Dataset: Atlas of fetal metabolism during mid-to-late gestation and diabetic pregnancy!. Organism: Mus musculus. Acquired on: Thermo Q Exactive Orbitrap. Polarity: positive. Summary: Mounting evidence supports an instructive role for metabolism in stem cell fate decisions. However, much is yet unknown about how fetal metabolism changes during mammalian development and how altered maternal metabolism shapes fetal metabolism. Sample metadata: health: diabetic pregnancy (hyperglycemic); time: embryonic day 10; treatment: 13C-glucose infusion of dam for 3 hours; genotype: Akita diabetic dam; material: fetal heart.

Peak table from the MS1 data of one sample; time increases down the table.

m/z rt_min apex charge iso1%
134.0453 9.85 1.3e5 1 13
199.0332 9.85 6.5e4 1 23
212.1067 9.85 4.7e4 - -
280.1147 9.85 2.2e4 - -
221.1500 9.85 2.1e4 - -
215.0073 9.85 1.2e4 - -
177.9581 9.85 1.0e4 - -
321.0587 9.85 1.0e4 - -
296.2592 9.85 7.4e3 - -
298.2750 9.85 6.8e3 - -
200.1652 9.85 5.8e3 - -
88.0587 9.85 5.7e3 - -
283.0197 9.90 2.9e5 1 14
261.0378 9.90 2.8e5 1 14
225.0165 9.90 1.5e5 1 17
243.0272 9.90 1.2e5 - -
375.1156 9.90 4.7e4 - -
281.0744 9.90 4.4e4 - -
744.0848 9.90 3.8e4 1 30
284.0844 9.90 3.8e4 - -
212.1393 9.90 3.7e4 - -
402.9788 9.90 2.7e4 - -
298.9937 9.90 2.6e4 - -
286.0297 9.90 2.6e4 - -
264.0479 9.90 2.5e4 - -
207.0062 9.90 2.4e4 - -
127.0396 9.90 2.2e4 - -
203.1403 9.90 2.0e4 - -
267.0577 9.90 2.0e4 - -
187.0010 9.90 1.7e4 - -
190.0505 9.90 1.5e4 - -
228.0267 9.90 1.5e4 - -
339.0151 9.90 1.3e4 - -
418.9818 9.90 1.3e4 - -
472.1263 9.90 1.2e4 - -
245.0339 9.90 1.1e4 - -
231.0369 9.90 1.1e4 - -
364.1012 9.90 1.0e4 - -
203.1590 9.90 1.0e4 - -
250.0390 9.90 9.0e3 - -
551.9554 9.90 7.7e3 - -
145.0977 9.90 7.5e3 - -
201.1130 9.90 6.3e3 - -
156.0840 9.90 5.7e3 - -
187.1085 9.90 5.5e3 - -
204.1482 9.96 4.2e4 - -
211.0359 9.96 3.7e4 - -
243.0748 9.96 3.3e4 - -
289.0397 9.96 2.4e4 - -
290.1465 9.96 2.1e4 - -
173.1291 9.96 1.8e4 - -
351.0696 9.96 1.8e4 - -
494.1083 9.96 1.6e4 - -
333.0597 9.96 1.5e4 - -
305.0017 9.96 1.5e4 - -
115.1237 9.96 1.2e4 - -
360.9972 9.96 1.2e4 - -
440.9638 9.96 1.1e4 - -
214.9716 9.96 9.2e3 - -
259.9578 9.96 6.2e3 - -
276.1562 10.02 2.4e5 1 12
305.0987 10.02 2.2e5 1 10
304.1623 10.02 1.8e5 1 10
277.1038 10.02 7.6e4 1 16
327.0807 10.02 6.7e4 - -
350.1567 10.02 5.0e4 - -
203.1415 10.02 2.6e4 - -
298.1381 10.02 2.1e4 - -
408.1621 10.02 2.0e4 - -
343.0547 10.02 1.7e4 - -
210.0405 10.02 1.7e4 - -
157.0251 10.02 1.4e4 - -
203.0728 10.02 1.3e4 - -
265.0568 10.02 8.4e3 - -
395.8942 10.02 7.9e3 - -
247.1408 10.02 7.7e3 - -
177.0866 10.02 5.9e3 - -
354.8676 10.02 5.5e3 - -
225.1967 10.02 5.4e3 - -
328.9960 10.08 1.5e5 - -
350.9779 10.08 4.4e4 - -
346.0225 10.08 3.5e4 - -
203.1843 10.08 2.0e4 - -
404.0263 10.08 1.4e4 - -
410.0325 10.08 1.2e4 - -
299.9506 10.08 8.6e3 - -
373.0515 10.08 7.7e3 - -
218.9848 10.13 6.0e4 - -
300.9844 10.13 3.1e4 - -
308.1094 10.13 3.0e4 - -
262.1399 10.13 2.6e4 - -
260.0114 10.13 2.3e4 - -
336.1408 10.13 1.7e4 - -
379.9169 10.13 1.3e4 - -
204.1237 10.13 1.1e4 - -
280.9360 10.13 9.1e3 - -
236.9956 10.13 7.5e3 - -
278.8815 10.13 7.3e3 - -
319.8993 10.13 6.8e3 - -
281.9398 10.13 6.6e3 - -
195.9690 10.13 6.4e3 - -
142.9486 10.19 1.8e5 - -
192.0509 10.19 1.3e5 - -
290.0990 10.19 8.6e4 1 10
291.0830 10.19 8.5e4 - -
203.0074 10.19 7.7e4 - -
313.0649 10.19 4.4e4 - -
164.9306 10.19 3.7e4 - -
262.9077 10.19 3.4e4 - -
217.9509 10.19 3.2e4 - -
332.0546 10.19 3.1e4 - -
158.9226 10.19 3.0e4 - -
300.8924 10.19 2.6e4 - -
201.9735 10.19 2.2e4 - -
297.9174 10.19 2.1e4 - -
254.1619 10.19 1.9e4 - -
243.0000 10.19 1.7e4 - -
395.0877 10.19 1.7e4 - -
353.1563 10.19 1.7e4 - -
223.9551 10.19 1.3e4 - -
354.0367 10.19 1.3e4 - -
244.0344 10.19 1.2e4 - -
322.9662 10.19 1.1e4 - -
180.9045 10.19 9.8e3 - -
183.9753 10.19 9.6e3 - -
303.9219 10.19 8.9e3 - -
239.9330 10.19 8.8e3 - -
276.9214 10.19 8.6e3 - -
404.8663 10.19 7.2e3 - -
452.0142 10.19 7.1e3 - -
277.9682 10.19 7.0e3 - -
382.8843 10.19 6.8e3 - -
103.0874 10.19 6.6e3 - -
144.9280 10.19 6.5e3 - -
236.1134 10.19 6.4e3 - -
286.2021 10.19 5.3e3 - -
156.0706 10.19 5.0e3 - -
340.0817 10.25 8.3e4 1 11
220.9259 10.25 3.0e4 - -
331.1481 10.25 2.5e4 - -
362.0635 10.25 1.5e4 - -
212.0513 10.25 1.4e4 - -
128.9541 10.25 1.1e4 - -
205.0050 10.25 1.0e4 - -
280.9848 10.25 7.9e3 - -
380.8948 10.25 7.8e3 - -
171.1862 10.25 7.1e3 - -
330.0739 10.25 6.7e3 - -
162.9296 10.25 5.0e3 - -
291.0695 10.25 5.0e3 - -
296.9626 10.25 4.8e3 - -
306.0942 10.31 1.8e4 - -
235.1293 10.31 9.2e3 - -
200.2017 10.31 8.3e3 - -
122.0607 10.31 6.7e3 - -
187.0971 10.31 6.3e3 - -
297.2910 10.31 6.1e3 - -
164.1287 10.37 3.1e5 1 7
257.1541 10.37 1.1e5 1 12
250.0517 10.37 6.2e4 - -
657.1256 10.37 4.4e4 - -
238.0387 10.37 4.4e4 - -
147.1133 10.37 4.2e4 - -
212.1061 10.37 3.9e4 - -
749.0838 10.37 2.6e4 - -
315.1865 10.37 2.0e4 - -
333.1697 10.37 2.0e4 - -
146.1657 10.37 1.4e4 - -
246.1343 10.37 1.4e4 - -
243.1382 10.37 8.0e3 - -
218.1393 10.37 7.1e3 - -
225.1239 10.37 6.9e3 - -
370.2348 10.37 6.8e3 - -
135.0810 10.37 6.0e3 - -
185.1179 10.37 5.8e3 - -
284.2955 10.37 5.4e3 - -
271.2275 10.37 5.3e3 - -
307.0841 10.42 3.0e5 2 25
315.1592 10.42 9.7e4 1 13
212.1283 10.42 5.9e4 - -
277.1037 10.42 5.9e4 - -
212.0124 10.42 5.4e4 - -
590.0911 10.42 5.4e4 1 25
612.1292 10.42 4.6e4 - -
134.9670 10.42 3.8e4 - -
651.1134 10.42 3.7e4 - -
195.0259 10.42 3.5e4 - -
669.0812 10.42 2.1e4 - -
382.2015 10.42 2.1e4 - -
293.0026 10.42 2.0e4 - -
444.0326 10.42 2.0e4 - -
558.1620 10.42 1.9e4 - -
755.0952 10.42 1.8e4 - -
211.0036 10.42 1.8e4 - -
217.0075 10.42 1.5e4 - -
308.0826 10.42 1.5e4 - -
399.1456 10.42 1.4e4 - -
273.9579 10.42 1.3e4 - -
308.9806 10.42 1.1e4 - -
252.0300 10.42 1.1e4 - -
